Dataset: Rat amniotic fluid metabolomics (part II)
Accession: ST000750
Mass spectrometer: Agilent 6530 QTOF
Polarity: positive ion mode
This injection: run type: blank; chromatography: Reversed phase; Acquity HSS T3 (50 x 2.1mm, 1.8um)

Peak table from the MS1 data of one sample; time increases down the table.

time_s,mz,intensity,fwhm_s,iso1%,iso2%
1370,601.439,1.3e4,3,-,-
1370,307.265,1.1e4,3,-,-
1370,468.351,9.8e3,4,-,-
1370,299.256,9.6e3,4,-,-
1370,649.450,9.5e3,9,-,-
1370,356.191,9.2e3,5,-,-
1370,607.439,7.1e3,7,-,-
1370,363.184,7.0e3,4,-,-
1370,393.219,7.0e3,4,-,-
1370,327.223,6.8e3,4,-,-
1370,282.267,6.8e3,5,-,-
1370,868.537,6.7e3,4,-,-
1370,352.197,6.1e3,4,-,-
1370,846.598,5.7e3,3,-,-
1370,870.559,5.6e3,4,68,60
1370,844.564,5.4e3,5,-,-
1370,608.435,5.3e3,6,-,-
1370,418.331,5.0e3,2,-,-
1370,850.528,5.0e3,10,-,-
1370,299.187,4.9e3,4,-,-
1370,572.409,4.8e3,4,-,-
1370,671.473,4.5e3,3,-,-
1370,780.535,4.4e3,5,61,-
1370,869.552,4.3e3,11,-,-
1370,662.450,4.1e3,5,-,-
1370,600.395,3.9e3,3,-,-
1370,712.463,3.9e3,5,-,-
1370,628.441,3.7e3,8,-,-
1370,623.424,3.7e3,3,-,-
1370,663.463,3.7e3,7,-,-
1370,250.178,2.8e4,3,-,-
1370,700.453,2.2e4,3,42,18
1370,354.196,2.1e4,5,-,-
1370,244.190,2.0e4,2,-,-
1370,284.294,1.7e4,3,-,-
1370,457.330,1.7e4,6,33,-
1370,266.172,1.6e4,3,19,-
1370,362.304,1.5e4,3,-,-
1370,222.181,1.4e4,3,-,-
1370,242.211,1.2e4,3,-,-
1370,220.167,1.0e4,3,-,-
1370,504.369,8.9e3,6,-,-
1370,451.374,8.4e3,3,35,-
1370,399.220,6.1e3,3,-,-
1370,627.428,5.9e3,9,-,-
1370,548.377,5.9e3,3,-,-
1370,355.204,5.9e3,4,-,-
1370,483.349,5.5e3,8,-,-
1370,804.562,5.4e3,3,-,-
1370,556.385,5.1e3,4,-,-
1370,645.446,4.7e3,6,-,-
1370,625.431,4.3e3,6,-,-
1370,754.471,4.1e3,4,-,-
1370,499.361,4.1e3,9,-,-
1371,860.546,1.4e4,8,55,-
1371,605.425,1.1e4,5,43,-
1371,575.436,1.0e4,5,-,-
1371,306.276,9.8e3,3,-,-
1371,473.347,9.3e3,4,-,-
1371,555.381,6.4e3,8,-,-
1371,718.466,5.5e3,11,-,-
1371,74.097,4.0e3,12,-,-
1371,274.676,7.7e3,4,-,-
1371,953.671,7.3e3,4,54,46
1371,710.443,4.4e3,3,-,-
1371,763.569,3.9e3,4,-,-
1372,168.614,1.7e4,5,-,-
1372,975.709,5.7e3,3,68,-
1372,318.276,5.7e3,3,-,-
1372,189.129,5.3e3,4,-,-
1372,225.184,5.0e3,11,-,-
1372,145.954,1.4e4,3,-,-
1372,186.981,1.4e4,3,-,-
1372,99.969,1.3e4,3,-,-
1372,254.172,1.2e4,3,32,-
1372,140.995,1.1e4,3,-,-
1372,101.965,5.0e3,2,-,-
1372,142.990,4.4e3,2,-,-
1372,129.979,3.7e3,2,-,-
1373,316.216,7.5e3,3,46,-
1373,365.266,2.5e4,4,-,-
1373,642.405,5.1e3,3,-,-
1374,836.545,1.5e4,7,56,-
1374,566.437,8.3e3,9,-,-
1374,171.137,6.9e3,5,-,-
1374,858.576,6.0e3,6,66,-
1374,789.586,5.5e3,3,-,-
1374,153.126,5.4e3,4,-,-
1374,779.542,5.2e3,3,-,-
1374,277.216,4.8e3,5,-,-
1374,581.407,4.7e3,3,-,-
1374,823.570,4.6e3,4,58,-
1374,740.459,4.2e3,3,-,-
1374,487.320,2.8e4,6,33,-
1374,557.404,2.3e4,5,-,-
1374,435.346,1.8e4,5,30,-
1374,647.463,1.5e4,3,-,-
1374,579.483,1.3e4,4,33,-
1374,431.349,1.2e4,6,33,41
1374,691.499,1.1e4,4,48,26
1374,862.561,1.1e4,5,50,-
1374,463.345,1.1e4,5,37,-
1374,838.557,1.0e4,7,53,-
1374,538.410,8.2e3,3,-,-
1374,461.356,8.2e3,12,35,-
1374,419.346,8.1e3,3,-,-
1374,780.547,7.3e3,3,-,-
1374,735.526,7.0e3,3,-,-
1374,643.440,6.2e3,5,-,-
1374,265.251,5.8e3,4,-,-
1374,650.441,4.6e3,5,-,-
1374,606.445,4.6e3,4,-,-
1374,548.408,4.5e3,6,-,-
1374,782.557,4.5e3,5,-,-
1374,453.338,4.3e3,5,-,-
1374,657.459,4.0e3,9,68,-
1374,877.708,3.8e3,8,-,-
1374,886.572,3.7e3,5,-,-
1375,283.264,2.5e4,3,-,-
1375,364.211,2.5e4,4,-,-
1375,459.345,2.1e4,5,30,-
1375,317.248,1.8e4,2,-,-
1375,578.477,1.6e4,6,-,-
1375,367.219,1.6e4,4,-,-
1375,852.537,1.6e4,4,58,-
1375,267.269,1.5e4,3,-,-
1375,625.444,1.5e4,4,42,46
1375,560.404,1.4e4,4,-,-
1375,531.361,1.3e4,4,-,-
1375,854.552,1.2e4,4,50,-
1375,611.432,1.2e4,11,51,-
1375,923.667,1.2e4,4,58,33
1375,378.203,1.2e4,3,-,-
1375,477.363,1.2e4,5,-,-
1375,520.394,8.8e3,10,-,-
1375,876.545,8.6e3,4,56,78
1375,540.393,7.6e3,4,-,-
1375,608.443,6.6e3,6,-,-
1375,339.280,6.4e3,3,-,-
1375,282.272,5.8e3,2,-,-
1375,467.365,5.7e3,3,43,-
1375,840.572,5.6e3,6,-,-
1375,379.196,5.2e3,4,-,-
1375,832.565,5.0e3,4,60,-
1375,504.377,5.0e3,4,-,-
1375,443.335,4.4e3,4,-,-
1375,808.560,4.3e3,5,63,-
1375,758.557,4.2e3,13,66,-
1375,769.557,4.1e3,4,58,63
1375,853.716,4.0e3,15,-,-
1375,892.542,4.0e3,9,66,98
1375,506.376,3.9e3,7,-,-
1375,886.564,3.6e3,5,-,-
1375,280.235,3.6e3,4,-,-
1375,846.562,3.6e3,7,70,-
1375,339.185,2.4e4,6,24,42
1375,382.295,1.8e4,2,-,-
1375,427.339,1.3e4,3,-,-
1375,595.462,1.1e4,5,-,-
1375,383.311,1.1e4,3,26,-
1375,891.699,8.0e3,23,65,32
1375,645.440,7.6e3,5,67,-
1375,609.428,7.1e3,5,-,-
1375,384.207,6.5e3,5,-,-
1375,368.214,6.0e3,9,-,-
1375,251.200,5.8e3,4,-,-
1375,640.466,5.7e3,5,-,-
1375,881.743,5.5e3,7,70,37
1375,834.542,4.7e3,7,58,-
1375,882.580,4.6e3,8,63,63
1375,898.580,4.1e3,8,-,-
1375,661.467,4.0e3,16,-,-
1375,621.469,3.9e3,5,-,-
1376,828.537,2.0e4,4,48,-
1376,806.556,8.3e3,5,-,-
1376,880.567,6.5e3,5,-,-
1376,655.441,5.6e3,5,41,-
1376,813.554,4.9e3,11,-,-
1376,71.086,4.3e3,6,-,-
1376,675.479,3.9e3,3,-,-
1376,596.457,3.9e3,4,-,-
1376,915.696,3.7e3,20,-,-
1376,523.431,1.2e4,2,-,-
1376,475.367,1.2e4,2,25,-
1376,181.623,1.1e4,6,29,-
1376,293.248,8.7e3,2,-,-
1376,57.071,5.8e3,7,-,-
1376,644.436,5.5e3,6,-,-
1377,495.402,2.4e4,4,-,-
1377,389.199,5.5e3,4,-,-
1377,161.111,5.4e3,4,-,-
1377,481.354,5.2e3,6,-,-
1377,436.806,4.6e3,2,-,-
1377,371.227,1.4e4,3,29,-
1377,295.679,5.6e3,3,-,-
1377,349.272,5.5e3,5,-,-
1378,127.956,4.5e3,18,-,-
1378,267.182,4.5e3,5,-,-
1378,336.220,4.2e3,9,-,-
1379,497.362,2.2e4,9,36,-
1379,213.639,4.8e3,7,-,-
1379,395.225,4.1e3,7,-,-
1379,547.430,1.0e4,11,-,-
1379,295.211,4.2e3,6,-,-
1380,309.210,1.8e4,3,22,-
1380,350.238,1.5e4,4,-,-
1380,409.238,1.5e4,3,29,32
1380,649.421,8.0e3,9,-,-
1380,650.422,5.7e3,6,-,-
1380,175.622,5.2e3,3,-,-
1380,351.257,4.7e3,7,-,-
1380,585.404,4.9e3,12,-,-
1380,628.422,4.3e3,4,-,-
1380,367.205,3.6e3,3,-,-
1381,347.227,2.2e4,3,-,-
1381,279.232,2.1e4,14,-,-
1381,358.308,1.3e4,3,24,-
1381,336.326,1.3e4,3,27,-
1381,812.543,9.4e3,4,-,-
1381,251.200,9.3e3,3,-,-
1381,365.202,9.0e3,3,-,-
1381,391.355,6.4e3,3,30,-
1381,790.557,6.1e3,4,53,-
1381,174.117,6.0e3,3,-,-
1381,540.367,5.8e3,5,-,-
1381,576.457,5.5e3,10,-,-
1381,280.231,4.5e3,11,-,-
1381,451.375,1.7e4,7,35,-
1381,269.246,6.5e3,4,-,-
1381,605.464,6.1e3,4,-,-
1381,405.367,5.0e3,4,-,-
1381,174.620,4.1e3,4,-,-
1381,562.870,3.7e3,3,-,-
1382,651.414,2.8e4,6,41,-
1382,644.414,1.5e4,6,-,-
1382,639.462,1.3e4,12,-,-
1382,297.243,1.1e4,5,25,-
1382,433.365,1.0e4,6,32,-
1382,496.342,1.0e4,9,-,-
1382,522.415,7.3e3,9,-,-
1382,559.391,1.3e4,4,-,-
1382,559.459,9.5e3,4,-,-
1382,537.409,7.1e3,3,39,-
1383,421.366,1.8e4,2,-,-
1383,485.360,6.5e3,7,-,-
1383,417.304,4.4e3,3,-,-
1383,838.570,4.1e3,2,-,-
1383,837.577,3.6e3,2,-,-
1383,167.013,1.6e4,8,-,-
1384,494.360,5.1e3,4,-,-
1384,335.229,5.0e3,4,-,-
1384,191.109,2.6e4,3,25,-
1384,783.572,7.7e3,4,56,-
1384,863.633,5.9e3,3,-,-
1384,788.558,3.9e3,3,-,-
1385,235.633,2.4e4,3,30,-
1385,493.210,2.4e4,3,30,44
1385,74.097,2.4e4,4,-,-
1385,149.024,2.3e4,3,12,-
1385,410.258,2.1e4,2,51,-
1385,71.086,2.1e4,3,-,-
1385,358.134,1.8e4,3,21,-
1385,464.373,1.6e4,4,-,-
1385,429.243,1.5e4,4,-,-
1385,512.363,1.3e4,3,61,-
1385,57.071,1.2e4,3,-,-
1385,113.133,1.2e4,3,-,-
1385,279.161,1.1e4,3,-,-
1385,386.248,1.1e4,3,-,-
1385,422.329,8.7e3,3,-,-
1385,518.235,8.5e3,3,44,-
1385,416.278,5.9e3,4,-,-
1385,200.085,4.5e3,3,-,-
1385,261.150,4.1e3,3,-,-
1385,707.491,4.1e3,3,-,-
1385,866.602,3.7e3,5,45,-
1386,569.418,2.7e4,4,39,-
1386,374.248,9.8e3,3,-,-
1386,418.758,1.3e4,4,62,-
1386,447.371,4.3e3,4,-,-
1386,842.581,3.8e3,5,-,-
1386,394.299,3.7e3,3,-,-
1387,341.245,1.8e4,2,24,-
1387,338.236,1.5e4,2,46,-
1387,287.236,1.4e4,3,-,-
1387,199.169,1.3e4,4,17,-
1387,499.376,9.8e3,13,38,-
1387,523.425,8.1e3,10,-,-
1387,181.157,7.8e3,4,-,-
1387,477.378,6.6e3,4,-,-
1387,475.372,1.3e4,9,-,-
1387,548.387,9.1e3,3,-,-
1387,550.394,7.0e3,3,-,-
1387,562.430,5.9e3,3,-,-
1387,772.547,5.5e3,9,61,-
1388,423.323,1.4e4,2,-,-
1388,646.426,9.6e3,6,-,-
1388,401.341,6.3e3,3,38,-
1388,463.370,5.6e3,5,-,-
1388,318.233,2.3e4,4,46,-
1388,653.423,2.2e4,12,41,51
1388,756.552,1.9e4,3,48,-
1388,326.237,7.0e3,2,-,-
1389,187.622,2.7e4,3,23,-
1389,314.238,2.0e4,2,43,-
1389,538.423,1.9e4,3,-,-
1389,263.237,1.7e4,3,-,-
1389,299.258,1.6e4,6,21,-
1389,340.214,1.1e4,3,-,-
1389,282.255,9.2e3,7,22,-
1389,503.403,6.5e3,5,-,-
1389,297.250,4.6e3,4,-,-
1389,485.360,4.3e3,5,-,-
1389,778.535,3.8e3,5,48,-
1389,309.747,4.9e3,2,-,-
1390,483.346,1.6e4,3,35,-
1390,525.392,1.4e4,7,35,20
1390,541.375,1.1e4,6,-,-
1390,523.431,9.3e3,3,-,-
1390,657.436,7.2e3,8,46,-
1390,891.710,6.1e3,4,73,-
1390,562.412,5.8e3,3,-,-
1390,559.416,5.4e3,3,-,-
1390,382.228,2.4e4,4,28,40
1390,575.467,2.0e4,5,39,-
1390,560.408,1.4e4,2,-,-
1390,369.232,1.3e4,4,25,-
1390,417.752,1.0e4,5,57,-
1390,836.544,9.1e3,3,57,-
1390,880.568,8.9e3,4,61,-
1390,427.252,7.5e3,3,-,-
1390,794.534,7.3e3,6,55,-
1390,868.550,7.1e3,4,-,-
1390,834.550,6.9e3,3,62,-
1390,501.387,6.7e3,6,38,-
1390,408.253,6.3e3,4,-,-
1390,640.459,5.9e3,3,-,-
1390,862.559,5.7e3,4,68,-
1390,380.226,5.2e3,4,-,-
1390,515.358,5.1e3,8,-,-
1390,491.359,4.9e3,7,-,-
1390,444.256,4.9e3,3,-,-
1390,878.553,4.7e3,4,-,-
1390,842.554,4.6e3,3,-,-
1390,810.541,4.0e3,2,62,-
1390,652.430,3.9e3,4,-,-
1390,644.445,3.8e3,7,-,-
1390,957.677,3.8e3,3,67,-
1390,487.372,3.8e3,8,-,-
1391,613.426,2.7e4,4,44,-
1391,182.630,2.6e4,4,27,-
1391,601.478,1.7e4,16,40,-
1391,571.433,1.5e4,4,34,-
1391,329.243,1.1e4,3,24,-
1391,856.566,1.1e4,3,-,-
1391,629.473,1.0e4,3,45,-
1391,587.424,9.6e3,5,-,-
1391,929.716,9.0e3,3,62,-
1391,557.448,7.0e3,5,44,-
1391,203.143,6.3e3,4,-,-
1391,864.571,6.1e3,4,50,-
1391,847.566,6.0e3,4,74,-
1391,870.556,5.6e3,3,-,-
1391,421.252,5.3e3,4,-,-
1391,162.117,4.7e3,4,-,-
1391,935.722,4.7e3,10,56,-
1391,327.221,4.6e3,3,-,-
1391,691.468,4.3e3,4,-,-
1391,574.449,4.3e3,12,-,-
1391,808.561,4.1e3,4,-,-
1391,304.254,4.0e3,5,-,-
1391,852.549,3.6e3,5,61,-
1391,447.379,4.8e3,5,-,-
1391,169.986,4.0e3,12,-,-
1392,790.559,1.9e4,3,51,16
1392,421.329,8.3e3,3,-,-
1392,414.755,4.7e3,3,-,-
1392,564.437,1.0e4,4,42,-
1393,345.279,6.4e3,3,-,-
1393,705.005,6.1e3,4,-,-
1393,705.517,5.9e3,3,-,-
1393,683.242,4.6e3,4,-,-
1393,192.117,4.0e3,2,-,-
1393,606.240,1.4e4,6,-,-
1393,285.124,1.2e4,4,21,-
1393,342.124,1.1e4,4,48,-
1393,913.414,1.1e4,3,65,-
1393,794.034,7.5e3,3,-,-
1393,397.755,5.8e3,3,50,-
1393,599.257,5.2e3,4,46,-
1393,311.107,5.0e3,4,-,-
1393,899.401,4.5e3,3,-,-
1393,660.554,4.1e3,3,-,-
1393,637.161,3.7e3,4,-,-
1394,707.328,2.7e4,4,44,15
1394,721.309,2.5e4,4,43,-
1394,607.253,2.2e4,5,36,-
1394,315.135,2.1e4,4,30,-
1394,413.169,1.6e4,4,26,-
1394,631.280,1.3e4,4,-,-
